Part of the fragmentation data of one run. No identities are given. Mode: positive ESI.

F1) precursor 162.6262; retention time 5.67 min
121.101(62) / 131.059(50) / 140.099(53) / 141.098(100) / 142.952(50) / 148.107(53) / 150.106(18)

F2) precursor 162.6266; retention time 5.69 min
106.064(58) / 119.004(40) / 119.058(77) / 125.964(29) / 129.064(58) / 131.996(65) / 134.098(42) / 140.014(69) / 141.008(100) / 141.096(52) / 154.004(52) / 156.064(58) / 159.010(40)

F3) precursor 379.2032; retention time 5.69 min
111.044(6) / 120.044(6) / 148.076(4) / 225.061(3) / 225.106(20) / 230.084(5) / 239.119(6) / 240.126(21) / 241.132(4) / 280.734(3) / 300.892(3) / 350.164(30) / 351.175(4) / 379.205(100)

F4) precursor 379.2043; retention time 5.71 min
148.082(4) / 225.111(11) / 239.114(6) / 240.119(7) / 241.137(10) / 259.097(6) / 272.887(5) / 308.918(4) / 313.145(5) / 316.260(5) / 338.896(4) / 347.915(4) / 350.165(12) / 379.203(100)

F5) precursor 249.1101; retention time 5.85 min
112.047(19) / 152.928(6) / 165.101(8) / 174.986(7) / 184.962(7) / 185.111(10) / 186.996(13) / 190.976(11) / 200.950(23) / 210.811(8) / 230.932(7) / 247.037(13) / 249.110(100)

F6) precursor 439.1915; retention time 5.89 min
161.082(2) / 171.065(2) / 222.883(1) / 228.064(2) / 240.770(2) / 259.114(1) / 325.814(1) / 331.404(2) / 334.137(2) / 346.132(3) / 357.194(2) / 361.145(11) / 423.175(2) / 439.194(100)

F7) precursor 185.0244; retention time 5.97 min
124.963(24) / 133.982(31) / 142.029(30) / 148.010(29) / 160.987(35) / 161.036(60) / 162.035(29) / 169.998(30) / 170.037(100) / 171.071(29) / 174.976(40) / 179.047(98) / 181.944(36) / 182.048(66)

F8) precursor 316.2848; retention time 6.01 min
149.060(64) / 150.040(7) / 176.020(7) / 216.967(8) / 221.877(6) / 262.257(8) / 280.266(13) / 286.073(32) / 292.035(11) / 298.268(7) / 301.909(10) / 308.894(6) / 314.200(6) / 316.281(100)

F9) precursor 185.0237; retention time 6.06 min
77.004(31) / 116.059(31) / 133.978(62) / 142.986(85) / 147.045(46) / 152.035(28) / 155.087(29) / 161.036(30) / 166.954(28) / 167.036(45) / 169.066(28) / 170.039(100) / 172.969(29) / 179.040(56)

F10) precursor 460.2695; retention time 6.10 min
107.082(6) / 119.085(100) / 120.090(16) / 129.055(7) / 133.060(6) / 135.080(15) / 136.085(5) / 230.105(4) / 281.139(18) / 329.133(4) / 378.843(4) / 415.211(64) / 416.219(19) / 460.270(40)

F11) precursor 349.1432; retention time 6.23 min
85.082(9) / 131.003(7) / 136.066(11) / 247.076(10) / 257.126(7) / 267.917(11) / 269.868(8) / 281.892(11) / 282.860(8) / 320.907(7) / 322.892(12) / 330.931(10) / 333.252(10) / 349.148(100)

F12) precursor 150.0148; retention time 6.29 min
89.060(3) / 117.016(3) / 119.008(2) / 125.991(2) / 127.015(2) / 128.021(8) / 132.003(19) / 132.101(2) / 136.996(4) / 139.001(2) / 139.020(3) / 144.049(3) / 146.030(8) / 150.015(100)

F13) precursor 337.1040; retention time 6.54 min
163.147(93) / 164.067(55) / 178.909(64) / 276.922(64) / 277.918(82) / 281.083(73) / 281.877(68) / 293.080(59) / 294.920(93) / 297.895(55) / 308.910(73) / 312.932(100) / 314.913(50) / 316.923(75)

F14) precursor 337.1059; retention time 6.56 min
83.049(7) / 226.075(6) / 232.077(7) / 258.151(7) / 288.931(7) / 295.991(9) / 299.920(6) / 308.903(13) / 312.936(16) / 324.106(6) / 331.215(6) / 335.217(11) / 335.243(6) / 337.101(100)

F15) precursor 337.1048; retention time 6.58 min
172.983(6) / 224.983(10) / 229.087(7) / 251.920(12) / 263.237(7) / 294.901(7) / 296.909(8) / 299.904(7) / 306.100(6) / 315.116(9) / 316.110(6) / 322.192(6) / 335.099(6) / 337.106(100)

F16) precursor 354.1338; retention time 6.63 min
104.017(7) / 180.029(9) / 228.073(10) / 229.082(11) / 243.209(8) / 250.092(7) / 288.910(7) / 289.115(7) / 297.030(7) / 298.073(7) / 324.086(23) / 324.881(10) / 349.066(20) / 354.130(100)

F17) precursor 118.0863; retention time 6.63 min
117.104(9) / 118.062(15) / 118.085(100) / 118.123(30)

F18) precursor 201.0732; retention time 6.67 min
112.003(31) / 135.948(30) / 140.961(27) / 158.967(65) / 176.110(33) / 176.976(76) / 179.086(30) / 184.000(51) / 186.091(34) / 187.069(100) / 189.037(30) / 189.067(42) / 194.990(28) / 195.052(54)

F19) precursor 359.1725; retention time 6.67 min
152.155(6) / 156.038(12) / 158.997(6) / 171.000(5) / 179.969(5) / 199.067(5) / 248.044(5) / 271.842(5) / 272.919(5) / 278.140(7) / 335.054(6) / 337.212(7) / 353.162(9) / 359.173(100)

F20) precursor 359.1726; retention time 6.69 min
156.035(12) / 163.037(7) / 169.037(6) / 209.053(6) / 227.987(8) / 261.139(7) / 271.920(6) / 278.147(28) / 280.073(7) / 288.921(6) / 311.062(10) / 321.221(6) / 326.967(7) / 359.172(100)

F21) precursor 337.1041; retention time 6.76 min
85.029(5) / 159.043(8) / 161.101(6) / 203.183(6) / 229.077(13) / 242.076(6) / 278.901(6) / 302.056(7) / 306.912(6) / 322.026(7) / 332.164(5) / 335.122(26) / 335.157(7) / 337.105(100)

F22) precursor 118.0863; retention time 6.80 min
115.004(4) / 118.086(100)

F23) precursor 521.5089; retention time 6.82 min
86.095(9) / 184.074(100) / 185.078(9) / 189.162(6) / 265.083(6) / 337.270(16) / 395.983(9) / 427.850(6) / 431.278(6) / 446.167(6) / 478.845(7) / 498.495(22) / 500.794(6) / 507.498(20)

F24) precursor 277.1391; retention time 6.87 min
79.052(8) / 99.986(10) / 117.995(10) / 131.002(8) / 149.015(16) / 156.034(32) / 212.924(13) / 216.944(14) / 216.966(9) / 229.993(19) / 234.953(20) / 252.963(9) / 258.968(11) / 277.142(100)

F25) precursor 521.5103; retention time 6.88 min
158.999(16) / 184.072(100) / 189.061(16) / 258.225(17) / 321.179(16) / 359.840(15) / 371.854(15) / 399.363(16) / 436.357(15) / 448.928(16) / 451.481(16) / 478.863(18) / 498.503(32) / 510.507(15)

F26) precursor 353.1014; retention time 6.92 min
84.960(7) / 203.039(7) / 242.041(6) / 273.117(6) / 288.926(6) / 319.057(6) / 328.084(8) / 329.897(8) / 331.050(8) / 331.382(8) / 340.081(7) / 349.065(7) / 351.219(7) / 353.105(100)

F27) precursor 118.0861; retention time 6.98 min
116.962(12) / 118.065(16) / 118.087(100) / 118.123(15)

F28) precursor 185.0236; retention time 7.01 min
117.979(28) / 125.114(42) / 133.045(32) / 142.966(29) / 142.983(100) / 147.041(39) / 161.034(86) / 162.007(61) / 169.935(46) / 170.042(65) / 172.967(33) / 175.042(42) / 179.049(77) / 180.024(49)

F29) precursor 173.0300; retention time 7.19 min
104.010(7) / 132.005(16) / 137.994(8) / 150.015(100) / 161.036(12) / 168.020(9)

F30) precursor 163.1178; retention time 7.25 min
105.034(4) / 119.054(6) / 120.086(5) / 121.049(5) / 127.009(4) / 128.073(5) / 134.094(10) / 135.103(4) / 141.089(16) / 148.076(8) / 149.118(29) / 151.041(4) / 156.089(4) / 163.119(100)

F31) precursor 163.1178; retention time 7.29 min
107.089(4) / 120.045(3) / 121.053(3) / 121.092(10) / 134.100(8) / 141.088(24) / 148.092(4) / 149.103(24) / 149.118(17) / 151.049(4) / 159.968(3) / 163.118(100)

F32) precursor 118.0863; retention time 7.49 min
117.058(24) / 117.963(14) / 118.086(100) / 118.118(8)

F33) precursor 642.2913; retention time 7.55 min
182.041(3) / 428.864(4) / 438.185(4) / 450.177(7) / 465.187(4) / 497.297(3) / 528.209(13) / 542.230(7) / 543.239(7) / 556.757(3) / 568.247(6) / 569.253(7) / 585.300(3) / 642.287(100)

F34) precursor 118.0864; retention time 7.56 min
96.993(7) / 118.086(100)

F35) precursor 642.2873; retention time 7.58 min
392.859(3) / 437.166(3) / 439.189(3) / 453.319(2) / 490.198(2) / 504.211(2) / 528.218(8) / 529.227(7) / 542.229(7) / 543.237(3) / 544.230(3) / 568.250(5) / 569.229(3) / 642.288(100)

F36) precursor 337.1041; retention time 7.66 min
125.989(8) / 163.148(7) / 189.019(8) / 213.044(8) / 223.097(7) / 229.083(12) / 243.878(6) / 256.102(8) / 263.111(7) / 263.896(6) / 314.926(8) / 315.955(8) / 331.904(7) / 337.105(100)

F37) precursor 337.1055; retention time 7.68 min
189.008(11) / 264.073(13) / 267.052(11) / 269.919(12) / 270.076(11) / 271.077(11) / 279.960(15) / 290.904(16) / 295.186(11) / 302.916(11) / 304.924(12) / 305.092(17) / 308.908(16) / 337.106(100)

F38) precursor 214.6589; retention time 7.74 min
85.062(13) / 125.980(13) / 140.097(17) / 149.939(18) / 152.036(21) / 170.046(56) / 178.997(18) / 184.057(46) / 193.054(45) / 193.129(100) / 193.945(22) / 203.134(16) / 211.983(20) / 213.051(14)

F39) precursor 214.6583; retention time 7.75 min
84.953(25) / 130.038(28) / 140.093(25) / 155.038(30) / 161.035(46) / 170.042(27) / 173.046(28) / 178.947(31) / 179.042(29) / 182.052(38) / 193.054(100) / 193.953(26) / 202.062(26) / 211.104(31)

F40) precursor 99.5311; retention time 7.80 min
87.008(77) / 88.022(57) / 97.028(100)

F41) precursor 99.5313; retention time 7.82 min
87.002(62) / 88.023(100) / 99.534(47)

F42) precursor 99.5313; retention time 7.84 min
87.877(83) / 87.958(27) / 88.022(61) / 97.025(100)

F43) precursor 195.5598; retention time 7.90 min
135.045(17) / 151.042(21) / 152.061(14) / 152.108(15) / 157.073(16) / 161.038(100) / 162.033(16) / 170.044(98) / 174.969(42) / 179.053(51) / 182.053(47) / 185.006(16) / 192.981(26) / 193.056(28)

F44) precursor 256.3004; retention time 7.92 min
113.967(21) / 116.061(17) / 119.093(23) / 169.067(17) / 189.058(39) / 191.103(25) / 204.955(22) / 213.058(37) / 227.071(30) / 229.050(100) / 229.086(21) / 232.046(25) / 234.942(30) / 256.300(83)

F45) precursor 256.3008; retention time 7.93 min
133.072(39) / 201.055(46) / 203.069(25) / 205.028(28) / 213.057(55) / 217.051(63) / 220.151(34) / 227.079(31) / 229.046(100) / 231.053(25) / 243.066(67) / 244.070(33) / 247.037(29) / 252.947(54)

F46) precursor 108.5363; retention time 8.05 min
87.004(9) / 90.950(7) / 96.008(19) / 98.512(100)

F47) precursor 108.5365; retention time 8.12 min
96.010(100) / 100.028(52) / 106.035(36)

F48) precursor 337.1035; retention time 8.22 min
216.060(9) / 219.047(5) / 229.084(6) / 258.098(6) / 263.154(6) / 294.915(12) / 294.951(7) / 297.909(6) / 310.930(6) / 312.928(10) / 323.039(7) / 335.131(7) / 335.321(7) / 337.105(100)

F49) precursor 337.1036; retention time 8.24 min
81.071(6) / 159.045(7) / 197.854(7) / 229.089(8) / 234.950(6) / 259.092(7) / 276.907(6) / 287.162(8) / 294.969(7) / 300.905(8) / 308.902(16) / 312.905(10) / 313.887(7) / 337.105(100)

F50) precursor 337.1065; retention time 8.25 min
95.088(75) / 194.916(80) / 205.119(86) / 208.911(59) / 234.150(89) / 234.173(91) / 242.927(68) / 259.095(57) / 296.904(57) / 299.901(68) / 307.925(100) / 319.918(80) / 332.102(73) / 335.257(86)

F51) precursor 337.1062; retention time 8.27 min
162.853(9) / 166.086(10) / 229.085(9) / 241.083(10) / 283.858(10) / 299.162(10) / 299.907(10) / 308.908(14) / 310.073(8) / 313.196(13) / 314.684(9) / 330.118(9) / 330.946(8) / 337.105(100)

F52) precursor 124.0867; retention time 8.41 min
88.024(8) / 113.964(9) / 124.085(100)

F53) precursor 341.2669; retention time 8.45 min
157.099(6) / 175.041(5) / 219.181(7) / 261.878(8) / 281.076(11) / 295.237(6) / 299.891(7) / 305.111(7) / 321.195(6) / 332.856(6) / 336.894(8) / 339.125(8) / 339.377(8) / 341.268(100)

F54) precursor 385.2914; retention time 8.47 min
99.992(10) / 156.065(12) / 229.087(16) / 239.941(13) / 281.078(13) / 290.895(13) / 306.943(15) / 317.330(19) / 328.878(11) / 344.039(10) / 349.888(11) / 361.073(12) / 379.068(19) / 385.293(100)

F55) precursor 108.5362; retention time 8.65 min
95.013(88) / 96.010(88) / 97.013(100)

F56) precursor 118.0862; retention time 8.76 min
75.934(7) / 118.086(100)

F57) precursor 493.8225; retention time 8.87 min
215.073(3) / 250.170(2) / 263.171(2) / 331.814(2) / 344.881(3) / 366.759(3) / 373.747(2) / 378.935(3) / 385.916(2) / 387.748(2) / 412.077(2) / 416.847(2) / 481.001(2) / 493.820(100)

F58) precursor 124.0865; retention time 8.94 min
84.963(10) / 124.087(100)

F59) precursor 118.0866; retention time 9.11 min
94.012(9) / 118.086(100)

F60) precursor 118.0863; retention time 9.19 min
96.996(5) / 97.685(4) / 97.739(6) / 99.949(4) / 108.470(8) / 118.085(100)

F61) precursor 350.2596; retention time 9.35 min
109.107(6) / 131.004(6) / 149.011(5) / 231.113(5) / 239.236(8) / 240.243(5) / 243.099(4) / 313.201(9) / 313.276(34) / 314.282(6) / 331.216(19) / 331.287(13) / 332.214(6) / 350.260(100)

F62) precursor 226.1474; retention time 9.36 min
111.117(11) / 112.993(15) / 131.002(81) / 147.046(9) / 149.013(100) / 167.025(37) / 172.026(10) / 175.037(18) / 185.105(10) / 201.048(10) / 203.128(27) / 212.140(76) / 213.055(14) / 221.156(13)

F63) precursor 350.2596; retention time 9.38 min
116.990(21) / 149.009(20) / 167.023(20) / 223.043(20) / 273.120(20) / 299.273(18) / 305.971(19) / 307.120(18) / 313.272(68) / 328.391(18) / 329.886(23) / 331.281(29) / 332.292(22) / 350.258(100)

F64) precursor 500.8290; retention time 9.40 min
275.174(2) / 298.203(1) / 301.146(1) / 303.192(1) / 317.207(4) / 317.704(2) / 322.194(1) / 336.168(1) / 345.234(1) / 373.743(2) / 374.252(3) / 390.352(1) / 430.290(1) / 500.829(100)

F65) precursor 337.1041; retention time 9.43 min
152.987(10) / 158.204(11) / 191.042(11) / 196.009(11) / 231.927(12) / 262.916(10) / 290.898(11) / 300.921(19) / 303.689(13) / 306.015(11) / 306.103(15) / 308.908(15) / 316.876(12) / 337.103(100)

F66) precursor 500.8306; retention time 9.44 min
179.097(1) / 258.133(2) / 281.915(1) / 307.192(1) / 317.204(3) / 373.746(2) / 392.771(1) / 402.272(2) / 430.293(1) / 434.876(2) / 486.837(2) / 492.833(1) / 493.802(1) / 500.830(100)

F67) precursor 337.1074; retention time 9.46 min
147.121(11) / 230.850(10) / 239.940(15) / 252.931(16) / 254.128(12) / 259.094(22) / 265.092(9) / 294.876(9) / 299.907(11) / 308.913(15) / 309.927(12) / 328.207(12) / 335.282(11) / 337.103(100)

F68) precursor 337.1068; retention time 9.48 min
107.970(9) / 200.154(11) / 223.739(16) / 233.974(9) / 246.999(11) / 251.049(11) / 260.915(10) / 289.061(10) / 308.878(9) / 309.171(13) / 312.899(14) / 316.095(10) / 333.132(9) / 337.106(100)

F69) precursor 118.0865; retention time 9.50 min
116.970(12) / 117.942(5) / 117.962(12) / 117.979(6) / 118.085(100) / 118.126(3)

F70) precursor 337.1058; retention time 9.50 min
161.971(14) / 205.047(10) / 223.060(12) / 224.927(9) / 265.128(10) / 298.032(11) / 298.989(9) / 300.904(13) / 303.120(10) / 313.891(11) / 315.112(12) / 330.932(11) / 335.229(10) / 337.107(100)

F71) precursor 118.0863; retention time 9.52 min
116.970(19) / 117.073(5) / 117.960(5) / 118.087(100)

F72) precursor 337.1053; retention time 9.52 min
133.105(16) / 137.134(13) / 171.005(11) / 232.960(9) / 257.080(12) / 280.140(11) / 287.162(10) / 288.893(12) / 290.961(9) / 299.144(12) / 320.893(16) / 322.393(11) / 324.070(12) / 337.109(100)

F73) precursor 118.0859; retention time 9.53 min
76.931(7) / 118.086(100)

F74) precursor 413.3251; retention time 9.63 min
83.022(12) / 205.020(10) / 229.091(11) / 259.102(11) / 266.073(11) / 318.842(10) / 347.848(10) / 370.850(10) / 370.884(13) / 379.106(12) / 386.888(14) / 401.080(10) / 411.125(10) / 413.321(100)

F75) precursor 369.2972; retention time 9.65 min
85.099(9) / 169.053(10) / 177.164(8) / 193.038(9) / 193.949(9) / 211.961(12) / 296.094(10) / 304.034(9) / 307.915(8) / 308.910(11) / 310.900(14) / 327.158(9) / 344.142(8) / 369.299(100)

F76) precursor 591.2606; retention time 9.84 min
192.179(3) / 432.230(3) / 434.135(3) / 459.258(3) / 472.219(4) / 473.230(6) / 486.218(4) / 487.241(7) / 489.239(3) / 494.829(3) / 531.238(11) / 562.910(3) / 576.274(3) / 591.260(100)

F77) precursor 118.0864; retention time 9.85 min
101.943(7) / 118.087(100)

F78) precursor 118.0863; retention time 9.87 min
94.940(6) / 118.086(100)

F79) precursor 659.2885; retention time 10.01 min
309.050(6) / 335.255(6) / 391.164(6) / 394.812(7) / 523.298(6) / 573.202(6) / 582.250(11) / 583.267(8) / 619.416(8) / 638.327(11) / 639.267(8) / 639.347(10) / 655.384(6) / 659.285(100)

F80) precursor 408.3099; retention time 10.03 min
81.018(46) / 94.026(44) / 164.107(24) / 170.047(19) / 178.119(24) / 206.152(24) / 221.172(100) / 222.178(23) / 249.170(28) / 250.156(38) / 250.179(94) / 262.109(17) / 266.175(55) / 406.290(20)

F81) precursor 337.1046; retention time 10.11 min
83.017(12) / 89.061(9) / 109.100(11) / 135.011(13) / 263.871(13) / 295.067(10) / 303.173(12) / 313.211(19) / 316.098(11) / 326.684(10) / 331.215(34) / 335.182(18) / 335.228(33) / 337.100(100)

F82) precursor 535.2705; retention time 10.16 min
299.068(4) / 333.078(6) / 405.219(6) / 407.863(4) / 433.198(5) / 434.246(8) / 435.259(4) / 447.216(17) / 453.659(4) / 505.924(4) / 506.221(5) / 507.278(7) / 509.290(6) / 535.273(100)

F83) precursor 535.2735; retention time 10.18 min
109.099(6) / 286.004(5) / 299.064(10) / 377.300(6) / 404.198(8) / 418.185(7) / 419.218(6) / 432.775(6) / 433.207(7) / 434.193(9) / 435.267(8) / 493.256(7) / 507.291(10) / 535.270(100)

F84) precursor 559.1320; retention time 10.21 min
225.039(3) / 225.059(2) / 259.092(2) / 297.715(2) / 299.053(2) / 299.077(2) / 324.944(2) / 357.066(2) / 372.103(3) / 373.108(2) / 418.328(2) / 431.110(2) / 498.808(2) / 559.133(100)

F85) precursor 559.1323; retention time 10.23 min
121.026(7) / 171.101(7) / 245.168(8) / 341.249(10) / 374.115(13) / 378.799(9) / 395.652(8) / 441.156(6) / 496.316(6) / 503.188(6) / 508.708(7) / 515.203(23) / 516.214(9) / 559.131(100)

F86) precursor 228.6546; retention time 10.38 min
97.102(15) / 107.060(15) / 147.049(20) / 154.081(15) / 159.044(14) / 175.041(100) / 176.021(14) / 187.076(15) / 188.048(18) / 189.054(16) / 201.050(18) / 208.137(15) / 208.771(14) / 213.053(47)

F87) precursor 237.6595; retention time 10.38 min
109.100(10) / 112.992(8) / 119.004(8) / 131.002(25) / 149.013(50) / 167.024(23) / 208.141(34) / 209.764(8) / 213.927(16) / 217.148(44) / 226.054(8) / 226.152(100) / 227.289(7) / 233.937(10)

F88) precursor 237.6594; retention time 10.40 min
81.070(9) / 98.976(8) / 110.060(10) / 119.004(8) / 131.001(41) / 149.012(60) / 167.019(12) / 195.993(11) / 208.143(34) / 217.146(68) / 221.065(13) / 226.153(100) / 226.774(8) / 236.103(12)

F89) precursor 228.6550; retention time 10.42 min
131.047(28) / 145.953(19) / 147.040(16) / 157.068(15) / 159.042(23) / 168.995(16) / 175.040(100) / 183.084(48) / 185.056(15) / 186.070(18) / 187.038(14) / 187.077(25) / 213.053(38) / 214.063(34)

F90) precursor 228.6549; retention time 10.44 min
147.042(27) / 159.048(17) / 163.963(18) / 175.040(100) / 176.043(21) / 185.063(24) / 186.064(27) / 187.041(42) / 188.083(15) / 201.098(16) / 211.075(18) / 213.054(40) / 217.139(18) / 221.080(14)

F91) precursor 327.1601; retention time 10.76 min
183.084(42) / 213.056(45) / 216.047(44) / 238.880(35) / 239.062(40) / 243.887(40) / 251.909(41) / 261.897(51) / 266.084(35) / 285.112(70) / 286.113(49) / 297.116(100) / 297.929(32) / 302.092(40)

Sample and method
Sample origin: Citrus sinensis
Mass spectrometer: maXis 4G
Preparation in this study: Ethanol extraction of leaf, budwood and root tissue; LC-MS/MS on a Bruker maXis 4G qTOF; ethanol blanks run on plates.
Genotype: rootstock Sour Orange
Health: Sick
Material: Budwood
Extract: ethanol
Strain: Parson Brown scion
Disease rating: 4
Setting: orchard grove
Data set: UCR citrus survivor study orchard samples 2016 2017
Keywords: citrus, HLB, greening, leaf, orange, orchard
